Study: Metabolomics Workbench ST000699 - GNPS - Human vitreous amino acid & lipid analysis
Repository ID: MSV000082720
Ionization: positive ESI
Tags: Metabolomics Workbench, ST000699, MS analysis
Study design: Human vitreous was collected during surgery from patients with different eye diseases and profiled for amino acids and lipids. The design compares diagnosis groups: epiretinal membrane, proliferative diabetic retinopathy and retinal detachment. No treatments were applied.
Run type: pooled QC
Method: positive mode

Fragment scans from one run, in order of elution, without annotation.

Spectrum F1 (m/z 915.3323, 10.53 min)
608.8649 1
609.8655 4
610.8717 39
611.8791 43
612.8852 26
613.8904 10
614.8936 1
915.3322 100

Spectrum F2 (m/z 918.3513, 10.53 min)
611.9023 3
612.8856 20
613.8908 90
614.8981 20
615.8961 1
915.4017 3
918.3476 100

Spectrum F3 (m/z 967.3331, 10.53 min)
611.8708 6
611.9893 1
612.8755 20
612.8975 22
613.8893 100
614.8810 5
614.9000 19
614.9834 2
645.4910 4
907.3307 25
907.3563 1
907.3818 4
908.3492 3
918.2338 1
918.2701 12
918.3557 22
967.3422 12

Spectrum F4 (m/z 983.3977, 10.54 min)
88.1141 22
610.8743 6
612.8799 5
923.2945 9
923.3289 6
924.2874 9
924.3232 31
965.7574 2
983.4070 100

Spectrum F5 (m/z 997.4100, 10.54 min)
100.1145 8
102.1293 12
613.9047 12
915.2446 7
979.7385 14
997.4133 100

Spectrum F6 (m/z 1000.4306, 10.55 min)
100.1123 2
102.1290 10
611.8777 1
611.9020 1
612.8782 1
613.8989 1
614.9064 1
915.2512 6
918.2828 21
919.5836 3
940.6354 1
1000.4302 100

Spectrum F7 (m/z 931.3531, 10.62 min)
369.3589 1
610.8702 8
611.8753 10
612.8848 5
613.8784 3
613.9069 1
625.8919 3
626.9006 17
627.9079 19
628.9117 11
629.9094 4
630.9240 1
871.3268 1
913.7631 1
928.7819 1
931.3570 100

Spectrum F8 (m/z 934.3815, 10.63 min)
612.8834 2
613.8894 18
614.8979 2
628.9118 4
629.9191 35
630.9236 4
645.9418 1
934.3759 100

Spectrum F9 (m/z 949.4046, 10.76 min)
611.8710 1
612.8824 15
613.8908 9
643.9250 2
644.9397 33
645.9448 14
646.9495 1
889.4200 1
949.3967 100

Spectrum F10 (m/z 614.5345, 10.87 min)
88.1132 92
252.9811 6
281.0045 6
281.0188 19
295.0332 9
297.0053 7
299.0428 5
313.2720 7
341.3006 7
355.2834 5
453.3947 16
521.2616 12
563.3293 23
563.3555 14
579.3700 34
579.5336 53
597.3788 24
614.5333 100

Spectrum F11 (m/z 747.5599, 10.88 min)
95.0887 1
121.0970 1
135.1172 1
161.1344 2
189.1627 2
243.2105 1
319.1913 17
319.2119 3
337.2014 2
337.2167 1
369.3524 19
379.2178 10
380.1861 1
747.5554 100

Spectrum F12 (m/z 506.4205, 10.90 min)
74.0970 3
88.1131 16
102.1273 2
116.1442 100

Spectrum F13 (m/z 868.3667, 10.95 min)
253.2530 1
579.5345 51
580.5378 100
581.5411 2

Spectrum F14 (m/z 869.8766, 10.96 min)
579.5338 13
580.5387 57
581.5412 100
582.5443 80
867.0243 1

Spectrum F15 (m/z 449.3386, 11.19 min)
59.0628 94
102.1291 4
449.3392 100

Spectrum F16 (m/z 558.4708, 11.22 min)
57.0719 3
59.0696 7
88.1134 100
99.0791 2
102.1287 4
151.1086 2
327.2599 8
341.2393 7
355.2794 20
369.2584 11
369.2744 4
369.3037 5
383.3136 14
397.2985 23
397.3290 5
462.9923 3
541.3790 4
541.4012 3

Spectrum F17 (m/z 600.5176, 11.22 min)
71.0944 2
88.1105 1
102.1285 55
109.1090 3
127.1083 3
155.1411 5
313.2608 2
327.2548 26
355.2820 4
383.3128 13
383.3294 4
401.1167 4
411.3465 30
439.3823 69
467.3940 3
540.2164 1
583.4329 1
600.5140 100

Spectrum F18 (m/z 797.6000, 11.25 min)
161.1337 5
175.1448 4
257.2259 3
309.2101 8
368.2470 4
369.2297 18
369.3514 100
370.3582 3
387.2410 3
737.3961 5
737.4471 3
737.5751 66
738.5760 4
746.5134 4
755.5818 30
755.6188 7
773.5886 4
797.5970 46

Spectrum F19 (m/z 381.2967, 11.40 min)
88.1142 4
102.1268 12
103.1304 7
216.9776 3
220.9116 2
260.9106 3
260.9555 19
262.9870 4
278.9689 2
279.9297 3
280.0914 5
298.9451 6
320.9247 5
320.9462 5
336.9965 3
339.0217 3
364.0480 6
381.2971 100

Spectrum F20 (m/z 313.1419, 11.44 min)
62.9842 4
88.1117 4
91.0547 83
98.9768 5
105.0276 8
144.9847 5
149.0228 100
205.0899 24
226.9875 23
252.9937 18
253.0352 5
267.1920 4
269.0349 14
271.9362 13
289.9530 12
296.1926 16
296.2278 5
313.1443 32

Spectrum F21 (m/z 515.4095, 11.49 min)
88.1100 7
102.1256 4
143.0156 23
178.9629 11
221.0137 9
303.0082 11
327.2536 9
329.2137 20
329.2372 3
345.0518 13
354.2825 6
385.0267 8
427.0457 4
437.2001 5
437.2194 4
455.0247 9
455.2249 100
515.4092 69

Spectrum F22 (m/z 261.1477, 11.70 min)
98.9756 100
99.9789 39
116.9848 8
140.0014 23
140.9598 8
141.0054 16
141.0424 5
142.0337 10
158.9955 30
159.0324 18
159.9995 26
160.0358 20
160.9867 7
178.0462 7
200.0189 8
200.9937 10
201.0274 7
201.0669 21

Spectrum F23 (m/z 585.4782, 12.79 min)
59.0628 30
195.1801 1
420.8913 2
508.3349 11
525.3348 1
526.3446 1
585.4795 100

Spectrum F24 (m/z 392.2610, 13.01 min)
57.0722 3
71.0869 3
113.1326 2
114.1364 1
121.0277 2
149.0228 100
150.0262 51
167.0335 13
168.0368 6
262.1514 2
271.9400 4
279.1582 3
280.1620 7
289.9510 1

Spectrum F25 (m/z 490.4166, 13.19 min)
57.0718 5
88.1117 2
100.1125 15
127.1116 9
128.1161 4
299.2170 3
300.2269 5
301.2258 7
327.2520 35
328.2563 62
329.1957 5
329.2587 100
355.2835 3
356.2844 3
357.2924 8
371.2416 17
455.3358 8
473.3433 7

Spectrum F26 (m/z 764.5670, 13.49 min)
102.1284 10
327.2880 1
413.2633 1
579.5342 49
616.1708 1
617.1766 1
667.2780 1
704.2448 1
729.6005 1
764.5703 100

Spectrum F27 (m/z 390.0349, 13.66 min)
57.0719 4
88.1133 2
127.1106 3
201.1476 20
220.9702 3
229.1441 3
229.1788 20
263.0176 7
264.0178 6
271.9373 11
285.9189 4
285.9606 5
287.8767 2
303.9756 7
329.8911 6
346.0203 11
349.0513 2
355.2849 100

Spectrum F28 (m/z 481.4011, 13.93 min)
88.1128 100
89.1159 56
90.1178 6
256.9658 5
256.9987 27
275.0102 14
293.0254 5
300.9897 8
316.9034 5
338.9673 15
338.9879 5
376.9828 7
379.0175 22
403.2614 21
413.2631 55
420.9666 35
420.9934 8
481.3994 91

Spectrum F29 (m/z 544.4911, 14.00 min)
57.0727 2
127.1117 4
155.1424 6
327.2525 9
355.2840 100
383.3152 66

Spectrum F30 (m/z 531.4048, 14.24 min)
105.0008 5
127.1119 4
273.1871 5
327.2538 14
328.2560 5
342.2351 4
342.2703 10
345.2079 5
355.2843 8
356.2875 15
369.2623 4
369.2993 6
370.2685 11
370.3007 10
449.3539 4
471.1888 3
471.2620 8
531.4080 100

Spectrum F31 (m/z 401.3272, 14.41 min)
59.0624 27
88.1127 87
89.1156 26
95.0871 8
98.9758 9
214.9543 14
229.1781 10
258.9646 15
269.1053 10
280.9324 100
296.9550 47
298.9431 23
314.9606 19
316.9597 12
340.9717 58
341.0994 29
365.3215 8
383.3232 61

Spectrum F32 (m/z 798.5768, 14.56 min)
113.1321 3
149.0231 19
167.0336 7
261.1486 4
279.1590 9
391.2836 100
408.3112 3
738.4297 2
798.5814 12

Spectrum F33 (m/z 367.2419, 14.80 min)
88.1129 12
89.1156 3
104.9908 2
180.9813 1
201.1512 1
220.9703 17
221.0018 1
246.9945 3
262.9879 2
263.0174 18
265.9882 3
279.0945 9
280.0968 19
281.0299 2
306.9371 5
307.0124 2
307.0712 2
367.2447 100

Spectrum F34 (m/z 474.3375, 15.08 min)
59.0626 5
88.1135 5
102.1278 6
127.1111 7
201.1478 14
285.1716 7
285.2005 4
299.2222 6
313.2003 31
313.2357 19
313.2727 22
327.2531 35
341.2354 4
355.2847 15
377.3265 8
414.2689 25
439.3766 100
474.3441 66

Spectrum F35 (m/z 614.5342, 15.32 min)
88.1132 37
266.9955 4
281.0149 9
295.0287 4
297.0123 3
299.0239 4
313.2738 3
341.3020 6
355.2864 3
413.2632 3
425.3607 6
453.3921 8
563.3417 14
579.3745 16
579.5340 26
597.3818 14
597.4568 3
614.5305 100

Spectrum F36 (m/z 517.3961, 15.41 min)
57.0727 3
127.1117 7
128.1145 2
155.1424 3
156.1456 2
327.2525 29
328.2558 50
355.2838 40
356.2874 100
384.3163 1
457.2825 1

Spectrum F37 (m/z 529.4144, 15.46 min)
59.0636 38
88.1134 1
102.1288 7
139.1224 13
381.0155 1
383.0375 1
409.0097 2
413.2606 12
425.0048 3
425.0234 3
469.1250 3
469.2109 6
529.4183 100

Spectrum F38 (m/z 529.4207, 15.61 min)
59.0633 40
88.1137 3
102.1290 8
139.1214 20
381.0290 1
413.2610 5
425.0088 4
469.0054 3
469.0270 6
469.2017 4
469.2300 2
529.4199 100

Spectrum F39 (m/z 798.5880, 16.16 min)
113.1332 2
149.0225 19
167.0333 6
261.1484 5
279.1591 9
391.2831 100
408.3074 2
738.4473 1
747.5065 1
798.5820 14

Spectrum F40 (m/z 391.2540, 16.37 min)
57.0727 2
71.0872 3
113.1329 2
121.0284 2
149.0234 100
167.0337 12
261.1482 2
279.1590 6
356.2873 1

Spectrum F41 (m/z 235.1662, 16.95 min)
57.0721 5
74.9326 1
97.9919 4
98.9758 18
123.0439 1
132.9617 2
133.9682 5
157.0186 5
158.0118 22
166.9518 10
176.0234 2
179.1063 18
184.9607 3
194.9566 4
216.9495 1
217.0491 8
218.1098 4
235.1687 100

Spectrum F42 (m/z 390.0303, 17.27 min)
149.0261 4
180.9823 4
201.1488 21
229.1498 6
229.1792 23
256.9642 5
264.0216 7
269.8636 8
271.9406 9
276.8935 4
294.9167 4
329.8931 4
329.9403 7
346.0206 10
348.9938 6
355.0697 5
355.2836 100
373.3038 4

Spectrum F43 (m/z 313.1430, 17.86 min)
57.0767 2
65.0411 2
89.1145 1
91.0543 79
91.0744 2
104.9935 1
105.0308 2
121.0420 2
144.9837 2
149.0227 100
205.0882 24
239.0611 1
239.0720 4
269.0389 1
277.2116 3
296.2217 8
313.1418 30

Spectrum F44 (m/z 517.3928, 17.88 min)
57.0732 3
71.0860 1
127.1122 7
128.1148 3
155.1427 3
156.1452 2
327.2523 27
328.2570 51
355.2845 41
356.2876 100
384.3155 1
